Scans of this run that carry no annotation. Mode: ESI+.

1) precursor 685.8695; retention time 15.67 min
over 25%: 429.239, 599.343, 600.140, 612.337, 670.335. up to 25%: 371.131, 375.209, 406.229, 407.185, 429.043, 482.178, 515.281, 582.264, 600.394, 601.438, 624.397, 625.152, 640.332, 643.215, 644.368, 668.456, 683.418.

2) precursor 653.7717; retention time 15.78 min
over 25%: 313.208, 371.226. up to 25%: 271.101, 314.124, 317.113, 329.180, 330.140, 331.169, 372.208, 373.233.

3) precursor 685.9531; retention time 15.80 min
over 25%: 371.212, 387.262, 429.254, 599.236. up to 25%: 329.157, 331.192, 372.164, 430.236, 537.383, 598.151, 600.206, 601.150, 611.388, 612.373, 625.350, 626.101, 643.226, 649.335, 667.396, 668.386, 669.317, 683.422.

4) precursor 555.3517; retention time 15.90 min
over 25%: 407.939, 467.220, 511.266, 537.417. up to 25%: 213.053, 259.067, 313.133, 314.167, 327.219, 347.168, 371.092, 405.135, 423.157, 495.351, 508.378, 509.969, 512.229, 519.307, 519.580, 536.386, 538.366, 553.371.

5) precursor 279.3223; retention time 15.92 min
over 25%: 121.086, 149.079, 177.035, 181.105, 208.090. up to 25%: 107.071, 109.120, 133.071, 135.088, 139.058, 145.136, 159.069, 163.121, 167.066, 169.125, 173.101, 191.013, 207.108, 209.063, 219.066, 255.804, 264.086.

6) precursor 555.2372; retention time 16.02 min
over 25%: 313.138. up to 25%: 235.104, 263.162, 283.022, 305.209, 306.104, 312.806, 314.131, 315.117, 362.084, 371.161, 408.035, 409.023, 449.064, 493.314, 511.119, 511.277, 512.216, 517.410, 518.384, 537.406, 539.196.

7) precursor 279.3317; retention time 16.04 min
over 25%: 149.112, 208.118. up to 25%: 105.051, 107.083, 109.103, 121.137, 131.079, 135.077, 137.068, 145.088, 147.125, 159.094, 163.109, 167.060, 169.024, 173.104, 177.070, 181.038, 191.052, 207.065, 209.045, 264.087.

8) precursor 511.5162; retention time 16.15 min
over 25%: 283.096, 303.009, 327.180, 343.148, 465.398, 467.216, 492.495, 493.364, 495.299, 509.245. up to 25%: 321.210, 336.928, 361.097, 437.271, 439.187, 449.119, 452.338, 460.773, 468.218, 494.216, 505.334, 507.334.

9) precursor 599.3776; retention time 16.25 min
over 25%: 255.085, 271.075, 313.134, 433.181, 555.218, 597.391. up to 25%: 273.059, 312.209, 314.196, 339.117, 345.155, 348.115, 371.214, 377.059, 440.304, 467.222, 496.273, 537.134, 557.292, 563.315, 580.604, 581.406.

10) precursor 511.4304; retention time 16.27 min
over 25%: 256.928, 283.116, 327.135, 357.119, 361.170, 379.082, 385.181, 411.181, 423.248, 465.023, 465.340, 467.170, 468.247, 493.075, 493.333, 494.229, 495.285, 496.386. up to 25%: 198.147, 303.097, 343.123, 378.359.

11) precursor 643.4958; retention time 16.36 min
over 25%: 473.240, 474.206, 475.153, 537.314, 555.212, 556.145, 599.263, 607.362. up to 25%: 361.169, 389.838, 405.263, 427.194, 457.171, 476.118, 493.295, 554.959, 571.482, 600.242, 606.616, 623.441, 627.392, 641.375.

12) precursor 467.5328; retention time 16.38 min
over 25%: 161.103, 196.034, 239.121, 259.093, 283.121, 285.201, 311.070, 327.127, 337.103, 338.137, 355.014, 365.108, 409.220, 411.313, 420.946, 421.286, 422.386, 423.151, 449.308, 451.125, 451.381, 452.294.

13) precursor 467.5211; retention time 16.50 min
over 25%: 135.074, 175.107, 202.084, 226.160, 239.088, 259.044, 278.335, 283.083, 312.083, 321.230, 328.148, 337.321, 405.116, 409.352, 421.282, 423.172, 423.355, 446.306, 449.357, 450.108, 451.283, 458.929.

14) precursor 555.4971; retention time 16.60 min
over 25%: 408.039, 467.190, 511.247. up to 25%: 215.897, 222.050, 312.236, 314.053, 316.959, 371.217, 385.122, 389.057, 412.303, 449.202, 461.302, 493.298, 495.394, 512.268, 513.241, 519.329, 519.534, 537.208, 539.365.

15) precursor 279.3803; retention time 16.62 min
over 25%: 208.044. up to 25%: 121.084, 122.054, 131.128, 135.121, 137.105, 145.078, 149.053, 151.121, 159.022, 163.108, 173.089, 177.070, 180.996, 182.127, 191.075, 193.014, 206.990, 209.095, 219.262, 247.145, 264.040.

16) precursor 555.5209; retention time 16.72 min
over 25%: 408.003, 460.417, 493.357, 511.257, 512.118, 519.362, 536.335, 538.325, 539.371. up to 25%: 215.074, 221.999, 283.181, 327.193, 371.087, 395.304, 405.953, 423.206, 424.264, 437.858, 478.328, 537.461, 540.402.

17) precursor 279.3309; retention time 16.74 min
over 25%: 177.090, 208.076, 209.097. up to 25%: 107.114, 109.106, 121.059, 123.088, 124.995, 135.133, 137.112, 145.106, 149.046, 151.043, 159.020, 163.013, 166.997, 173.052, 191.113, 205.061, 207.036, 219.152, 264.134.

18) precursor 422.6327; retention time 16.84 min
over 25%: 336.245, 337.263. up to 25%: 134.109, 135.105, 148.110, 149.117, 162.133, 296.214, 322.243, 323.308, 338.295, 350.231, 351.274, 364.346.

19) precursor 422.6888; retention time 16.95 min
over 25%: 336.260, 337.262. up to 25%: 134.091, 148.092, 162.095, 296.167, 322.206, 323.286, 338.226, 350.316, 351.243, 364.305.

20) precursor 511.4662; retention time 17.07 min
over 25%: 283.155, 303.085, 327.214, 465.318, 467.196, 493.301, 495.293. up to 25%: 177.103, 255.141, 257.309, 259.053, 305.147, 379.117, 405.300, 418.229, 441.925, 451.263, 464.156, 466.326, 492.862, 500.928, 509.072.

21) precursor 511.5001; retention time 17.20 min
over 25%: 239.053, 254.202, 256.274, 283.174, 327.122, 423.212, 438.261, 465.233, 467.152, 467.411, 493.240, 494.087. up to 25%: 253.244, 303.049, 307.807, 325.272, 442.225, 443.233, 453.251, 464.210, 465.396, 495.299.

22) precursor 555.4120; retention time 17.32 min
over 25%: 327.144, 347.064, 371.322, 408.040, 408.983, 493.218, 511.258, 512.210, 536.476, 537.321. up to 25%: 204.994, 255.127, 283.187, 301.076, 381.267, 405.131, 412.167, 423.305, 518.147, 535.510, 538.448, 539.268.

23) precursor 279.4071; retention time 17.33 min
over 25%: 121.138, 177.035, 208.064, 209.111. up to 25%: 107.112, 109.093, 135.070, 137.059, 145.008, 149.108, 159.125, 163.063, 167.037, 169.059, 173.080, 181.076, 191.063, 195.145, 205.023, 207.061, 219.200, 264.099.

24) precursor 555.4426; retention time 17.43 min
over 25%: 407.983, 449.221, 467.204, 511.197, 537.246, 538.428. up to 25%: 251.178, 268.240, 283.116, 294.241, 313.928, 315.266, 351.927, 371.176, 405.099, 406.112, 408.952, 415.397, 419.200, 425.261, 512.227, 514.211.

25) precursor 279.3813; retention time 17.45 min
over 25%: 135.110, 208.091, 209.021. up to 25%: 105.089, 107.093, 121.113, 123.110, 131.036, 145.157, 149.003, 159.020, 163.098, 167.035, 169.016, 173.121, 176.029, 177.061, 180.954, 191.074, 207.084, 219.116, 264.022.

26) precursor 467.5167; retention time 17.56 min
over 25%: 164.157, 239.047, 259.153, 283.175, 284.134, 299.102, 311.090, 337.136, 339.217, 355.093, 355.967, 421.253, 423.149, 451.306. up to 25%: 177.107, 215.081, 415.860, 419.318, 422.321, 449.235, 464.502, 465.248.

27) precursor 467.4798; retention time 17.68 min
over 25%: 149.198, 239.065, 247.161, 283.220, 337.163, 337.675, 339.142, 392.189, 405.319, 409.338, 421.260, 423.188, 435.774, 444.803, 445.290, 446.331, 449.319, 451.304. up to 25%: 263.152, 320.116, 338.247, 395.225.

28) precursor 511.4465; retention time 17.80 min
over 25%: 256.134, 279.077, 303.050, 327.061, 446.147, 465.355, 467.225, 468.185, 469.133, 470.021, 486.526, 489.651, 491.165, 491.676, 493.345, 495.052, 500.326. up to 25%: 194.805, 367.678, 373.208, 378.300, 509.463.

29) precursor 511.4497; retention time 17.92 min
over 25%: 327.139, 453.420, 461.265, 465.366, 467.178, 468.142, 494.475, 495.119, 495.393, 502.614. up to 25%: 196.835, 221.080, 257.098, 303.148, 311.387, 401.710, 418.156, 464.994, 466.427, 488.773, 491.160, 501.772.

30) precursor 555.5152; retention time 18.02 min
over 25%: 511.203, 536.383, 537.513, 543.371. up to 25%: 222.064, 223.132, 346.995, 379.118, 389.167, 429.190, 454.036, 467.103, 493.219, 505.272, 533.001, 534.387, 535.319, 537.141, 539.171, 545.584, 549.331, 551.658.

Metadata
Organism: Fungi
Mass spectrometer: amaZon X
Preparation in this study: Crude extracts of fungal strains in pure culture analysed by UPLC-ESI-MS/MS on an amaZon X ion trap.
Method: UPLC-ESI-MS/MS, amaZon X
Material: crude extract of pure fungal culture
Setting: root endosphere isolate
Dataset: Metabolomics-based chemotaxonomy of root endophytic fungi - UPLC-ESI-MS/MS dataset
